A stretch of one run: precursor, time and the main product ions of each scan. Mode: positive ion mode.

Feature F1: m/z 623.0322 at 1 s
mz,intensity
623.033,100
540.005,98
477.981,49
455.987,46
558.018,42
393.973,33
475.995,25
415.975,23
353.949,20
371.975,19

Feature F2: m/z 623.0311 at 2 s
mz,intensity
540.005,100
623.034,75
477.989,42
558.016,32
331.960,28
393.963,24
415.973,22
455.991,20
475.996,19
541.011,15

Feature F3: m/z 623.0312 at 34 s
mz,intensity
623.030,100
540.005,85
477.989,32
393.974,26
455.984,25
558.019,16
416.045,15
457.986,12
289.946,12
351.964,12

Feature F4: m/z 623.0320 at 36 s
mz,intensity
623.028,100
540.007,81
558.013,49
393.976,31
477.988,25
455.982,25
415.972,22
475.989,22
494.003,20
541.009,18

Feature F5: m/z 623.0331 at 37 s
mz,intensity
623.030,100
540.006,95
558.011,63
477.986,57
475.995,35
393.967,32
455.987,32
331.954,28
351.964,25
541.007,25

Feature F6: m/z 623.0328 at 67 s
mz,intensity
540.007,100
623.032,93
477.988,42
475.990,40
558.013,29
455.990,28
289.938,22
329.958,21
457.982,19
351.965,17

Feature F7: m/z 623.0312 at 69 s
mz,intensity
540.005,100
623.032,81
558.017,38
477.985,33
415.984,31
413.976,29
455.983,25
478.994,23
331.954,22
457.986,20

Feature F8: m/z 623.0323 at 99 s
mz,intensity
540.004,100
623.027,80
477.987,22
558.017,22
393.969,18
291.019,16
414.966,15
413.977,14
288.924,14
455.986,14

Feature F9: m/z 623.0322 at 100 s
mz,intensity
623.030,100
540.004,57
393.974,35
477.986,31
415.985,29
558.014,19
351.962,17
373.961,17
455.986,16
413.981,15

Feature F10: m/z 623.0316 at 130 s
mz,intensity
623.035,100
540.007,75
558.013,52
477.991,29
475.997,21
413.975,20
541.008,20
478.987,17
353.947,17
290.934,16

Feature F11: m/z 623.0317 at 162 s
mz,intensity
540.008,100
623.033,60
477.987,37
558.017,29
331.956,22
475.997,18
393.967,18
245.936,15
364.898,13
519.994,13

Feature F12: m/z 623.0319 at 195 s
mz,intensity
540.007,100
623.035,98
477.994,77
455.987,46
475.995,33
558.017,28
415.973,26
269.933,25
393.970,23
287.953,23

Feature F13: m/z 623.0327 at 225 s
mz,intensity
540.006,100
623.031,90
331.961,34
455.986,32
413.983,30
558.015,28
541.005,26
475.993,24
393.976,22
437.000,22

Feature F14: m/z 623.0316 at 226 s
mz,intensity
540.003,100
623.032,83
477.991,53
331.951,29
455.991,26
289.941,26
395.962,26
415.971,26
475.992,24
558.015,23

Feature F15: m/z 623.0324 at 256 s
mz,intensity
623.033,100
540.006,95
477.992,59
558.014,46
413.982,45
475.998,43
393.971,33
353.953,32
351.962,27
243.936,25

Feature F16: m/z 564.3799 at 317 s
mz,intensity
564.374,100
472.185,33
550.028,33
511.304,28
445.813,27
471.991,25
381.024,23
340.919,22
426.411,22
339.910,22

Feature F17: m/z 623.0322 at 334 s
mz,intensity
621.417,100
540.009,95
623.034,88
558.010,52
393.971,51
477.994,32
415.983,28
413.975,21
455.991,20
475.991,19

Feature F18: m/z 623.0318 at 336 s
mz,intensity
623.033,100
621.416,81
540.004,45
477.984,26
558.011,20
541.006,19
334.931,14
351.959,13
393.971,13
455.986,11

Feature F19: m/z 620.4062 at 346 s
mz,intensity
540.004,100
476.000,27
477.993,22
331.947,20
520.009,20
558.017,20
365.942,19
455.973,18
396.944,17
395.963,16

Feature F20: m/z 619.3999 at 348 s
mz,intensity
540.005,100
477.987,34
329.957,21
558.017,21
455.990,19
247.930,18
619.397,17
168.005,15
121.001,14
559.022,14

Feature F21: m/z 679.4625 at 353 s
mz,intensity
679.458,100
300.902,14
151.009,11
350.153,11
456.045,11
622.019,11
80.949,11
172.964,11
372.953,10
637.050,10

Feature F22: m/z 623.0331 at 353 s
mz,intensity
623.027,100
540.004,99
477.984,56
475.997,37
558.016,34
455.993,29
414.072,20
621.424,20
413.977,18
269.936,17

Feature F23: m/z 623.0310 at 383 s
mz,intensity
623.031,100
540.005,78
475.994,44
477.990,41
455.986,35
558.015,31
413.982,28
393.967,23
415.973,22
103.006,17

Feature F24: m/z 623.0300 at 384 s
mz,intensity
623.032,100
540.007,69
477.994,29
558.012,22
393.967,20
333.952,20
290.934,15
415.973,13
455.988,13
541.011,13

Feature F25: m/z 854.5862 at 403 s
mz,intensity
854.578,100
377.181,22
142.949,20
170.843,20
655.083,19
363.801,18
359.246,17
492.083,17
575.491,17
463.157,17

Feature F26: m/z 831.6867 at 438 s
mz,intensity
184.075,100
264.274,11
185.072,11
159.103,10
828.379,10
135.118,8
267.284,8
790.948,8
831.679,8
688.638,8

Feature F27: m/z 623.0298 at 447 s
mz,intensity
623.032,100
540.008,85
455.990,56
477.993,50
558.017,36
541.007,27
523.935,22
269.937,21
353.999,20
312.010,20

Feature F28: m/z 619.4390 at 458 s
mz,intensity
540.003,100
619.439,61
558.014,53
477.989,46
414.022,44
291.940,36
475.984,36
121.015,31
272.969,31
245.941,30

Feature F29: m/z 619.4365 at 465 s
mz,intensity
540.008,100
477.990,95
619.440,75
393.973,43
264.257,42
540.993,39
475.993,35
455.981,34
478.047,32
212.992,30

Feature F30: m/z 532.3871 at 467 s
mz,intensity
264.901,100
117.095,94
143.022,90
182.080,90
381.699,90
288.117,88
195.113,87
532.389,87
254.814,74
184.030,72

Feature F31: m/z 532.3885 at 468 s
mz,intensity
117.093,100
532.387,95
133.088,60
192.074,53
187.136,44
175.138,44
299.177,42
394.998,38
402.795,38
143.014,36

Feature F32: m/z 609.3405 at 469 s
mz,intensity
609.339,100
204.083,9
315.192,9
317.115,9
386.214,9
245.047,9
257.037,8
561.566,7
289.167,7
202.040,7

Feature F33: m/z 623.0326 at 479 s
mz,intensity
540.003,100
623.027,86
477.993,37
475.988,22
540.088,22
559.058,20
415.974,19
457.982,16
395.969,16
558.016,15

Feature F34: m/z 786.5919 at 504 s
mz,intensity
184.074,100
689.642,12
696.428,12
115.069,12
195.002,12
269.966,12
607.395,12
727.553,12
647.554,12
725.568,12

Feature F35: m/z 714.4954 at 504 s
mz,intensity
577.520,100
575.502,45
308.296,24
573.492,17
577.352,13
320.226,13
323.025,13
95.089,12
304.828,11
184.080,11

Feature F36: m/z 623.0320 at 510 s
mz,intensity
477.986,100
623.032,64
540.007,46
415.981,27
558.014,26
478.980,22
455.992,22
541.026,21
243.773,20
269.926,20

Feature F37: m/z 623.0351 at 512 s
mz,intensity
540.003,100
623.034,91
478.990,37
415.977,28
558.008,25
621.419,21
186.020,21
456.021,19
455.988,19
105.989,19

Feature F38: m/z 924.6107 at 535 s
mz,intensity
922.012,100
923.008,31
337.273,21
162.078,16
922.634,16
904.242,15
801.258,13
405.906,13
205.197,11
375.018,11

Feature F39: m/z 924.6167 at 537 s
mz,intensity
922.007,100
591.533,29
592.537,21
923.026,20
162.080,11
873.278,10
86.100,9
162.127,9
305.979,9
131.023,9

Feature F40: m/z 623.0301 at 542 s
mz,intensity
623.033,100
540.005,67
455.988,45
264.269,40
264.299,32
415.969,30
558.015,24
373.965,24
621.309,24
188.004,22

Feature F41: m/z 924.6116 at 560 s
mz,intensity
922.010,100
923.013,43
591.533,25
162.076,17
592.534,16
337.276,12
353.304,8
483.298,8
151.146,7
127.042,7

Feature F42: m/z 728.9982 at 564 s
mz,intensity
184.072,100
685.432,78
591.534,67
686.441,54
589.516,48
728.996,39
117.090,22
258.185,17
228.234,16
87.044,16

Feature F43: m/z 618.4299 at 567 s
mz,intensity
604.603,100
616.573,62
573.386,44
615.570,42
122.951,36
280.256,32
189.047,32
117.089,30
246.859,30
157.088,29

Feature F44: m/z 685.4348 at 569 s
mz,intensity
685.432,100
547.475,12
115.078,10
131.039,10
164.007,9
175.115,9
656.411,9
266.330,8
455.336,8
416.182,8

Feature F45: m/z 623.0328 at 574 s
mz,intensity
264.269,100
623.035,81
540.008,64
282.279,51
477.988,36
352.941,30
558.019,30
455.984,27
621.371,26
393.981,25

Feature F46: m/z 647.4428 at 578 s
mz,intensity
264.269,100
632.626,23
282.278,20
87.046,15
387.766,12
173.113,11
262.786,11
117.092,11
644.587,11
135.102,10

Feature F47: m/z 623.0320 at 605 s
mz,intensity
264.269,100
540.005,68
623.036,55
558.015,31
265.275,25
340.352,24
252.267,21
475.983,18
186.962,18
621.502,17

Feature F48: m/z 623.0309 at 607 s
mz,intensity
264.269,100
623.027,59
540.009,41
265.275,40
393.969,37
558.022,30
477.986,29
455.976,23
333.953,23
475.996,20

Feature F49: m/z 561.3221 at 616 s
mz,intensity
310.309,100
282.279,72
559.380,40
299.305,37
559.512,31
309.327,30
281.294,29
327.336,23
515.308,14
155.929,12

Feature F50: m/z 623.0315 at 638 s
mz,intensity
264.268,100
540.010,93
623.033,65
619.362,36
265.275,32
541.009,28
415.969,25
604.606,24
393.967,23
620.362,22

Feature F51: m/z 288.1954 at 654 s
mz,intensity
175.064,100
288.193,64
188.076,33
146.059,25
186.058,22
147.072,18
84.048,15
124.091,15
189.076,14
202.090,13

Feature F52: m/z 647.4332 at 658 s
mz,intensity
264.267,100
647.424,38
265.272,34
282.280,24
588.528,18
264.311,16
262.250,15
96.083,14
127.078,11
353.228,10

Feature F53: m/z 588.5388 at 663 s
mz,intensity
588.541,100
244.848,23
135.010,22
208.893,22
264.271,20
125.099,19
545.372,18
158.963,18
149.832,17
282.079,17

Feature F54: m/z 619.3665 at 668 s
mz,intensity
619.368,100
540.000,24
87.047,19
264.273,19
393.975,17
594.400,17
351.956,17
558.010,17
477.990,15
247.937,15

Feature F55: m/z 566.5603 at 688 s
mz,intensity
264.269,100
310.312,49
282.282,46
311.314,37
299.312,32
283.286,26
327.342,20
265.274,14
434.517,13
312.326,11

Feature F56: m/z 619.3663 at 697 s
mz,intensity
619.364,100
264.265,60
540.005,53
206.904,38
325.204,36
500.995,35
536.025,33
617.467,32
242.282,31
329.957,31

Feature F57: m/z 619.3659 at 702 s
mz,intensity
619.369,100
264.271,70
573.355,39
602.019,37
117.096,37
282.277,27
455.983,26
289.949,24
329.960,22
255.163,21

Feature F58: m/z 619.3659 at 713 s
mz,intensity
619.369,100
264.267,68
540.005,56
573.354,28
393.336,20
87.044,18
617.393,17
283.275,16
327.211,16
474.277,15

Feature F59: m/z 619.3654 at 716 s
mz,intensity
264.269,100
540.005,65
619.366,55
617.423,39
573.349,34
106.963,32
616.591,31
334.933,30
301.092,30
579.035,29

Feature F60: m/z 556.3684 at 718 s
mz,intensity
554.341,100
90.978,96
203.126,96
193.130,95
327.190,95
315.040,93
176.065,92
117.091,91
553.334,88
418.912,86

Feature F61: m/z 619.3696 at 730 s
mz,intensity
619.364,100
264.270,54
540.006,34
477.995,28
265.273,27
573.362,23
348.890,20
238.253,19
540.065,19
574.358,18

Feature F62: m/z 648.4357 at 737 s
mz,intensity
264.267,100
282.279,39
265.269,33
216.926,17
409.248,16
233.173,16
631.623,14
632.620,13
229.139,13
345.237,13

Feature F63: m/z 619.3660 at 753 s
mz,intensity
619.359,100
264.271,42
573.356,30
80.949,27
447.047,27
137.017,24
458.986,24
574.364,24
282.280,24
213.103,23

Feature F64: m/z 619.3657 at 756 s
mz,intensity
619.370,100
264.268,56
574.347,37
617.578,35
282.276,31
218.922,28
262.267,28
87.049,27
406.330,26
558.052,26

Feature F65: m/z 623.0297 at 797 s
mz,intensity
540.002,100
623.032,70
264.270,46
477.992,37
540.650,34
413.977,34
123.088,32
373.960,32
494.007,32
247.943,30

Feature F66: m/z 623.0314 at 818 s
mz,intensity
623.028,100
540.003,95
477.988,66
475.993,44
558.019,30
393.971,27
478.993,21
334.942,19
469.230,18
311.949,17

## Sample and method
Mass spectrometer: maXis
Study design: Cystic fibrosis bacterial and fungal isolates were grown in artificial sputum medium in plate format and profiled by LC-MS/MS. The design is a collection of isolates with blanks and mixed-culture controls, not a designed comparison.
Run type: blank
Title: CF Strains ASM Media
